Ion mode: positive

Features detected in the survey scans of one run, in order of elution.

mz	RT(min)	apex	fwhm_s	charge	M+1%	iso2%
265.960	17.39	7.1e1	4	-	-	-
672.624	17.39	6.5e1	14	-	-	-
658.613	17.39	6.3e1	16	-	-	-
703.666	17.39	4.1e1	8	-	-	-
304.973	17.39	3.5e1	9	-	-	-
623.617	17.39	7.4e1	26	-	-	-
678.669	17.39	7.1e1	16	-	-	-
560.512	17.39	5.3e1	9	-	-	-
455.303	17.39	4.2e1	9	-	-	-
675.655	17.39	4.0e1	12	-	-	-
229.138	17.39	3.8e1	8	-	-	-
539.531	17.39	3.6e1	12	-	-	-
710.656	17.39	3.5e1	3	-	-	-
816.625	17.39	3.3e1	3	-	-	-
585.509	17.39	2.8e1	5	-	-	-
102.086	17.39	2.8e1	3	-	-	-
662.651	17.40	8.5e1	17	-	-	-
550.519	17.40	7.8e1	5	-	-	-
552.546	17.40	7.2e1	3	-	-	-
605.575	17.40	6.7e1	5	-	-	-
704.692	17.40	5.9e1	8	-	-	-
413.267	17.40	4.6e1	22	-	-	-
629.568	17.40	4.4e1	13	-	-	-
744.708	17.40	3.7e1	5	-	-	-
525.511	17.40	2.7e1	5	-	-	-
764.504	17.40	2.5e1	3	-	-	-
700.505	17.40	2.1e1	4	-	-	-
578.554	17.41	9.4e1	20	-	-	-
618.580	17.41	8.7e1	9	-	-	-
548.504	17.41	5.6e1	6	-	-	-
579.543	17.41	5.5e1	5	-	-	-
589.542	17.41	4.8e1	11	-	-	-
570.592	17.41	3.7e1	7	-	-	-
722.715	17.41	3.6e1	5	-	-	-
542.556	17.41	3.1e1	9	-	-	-
480.438	17.41	2.4e1	9	-	-	-
493.445	17.41	2.0e1	13	-	-	-
635.615	17.42	6.2e1	31	-	-	-
549.503	17.42	4.2e1	3	-	-	-
326.339	17.42	3.7e1	4	-	-	-
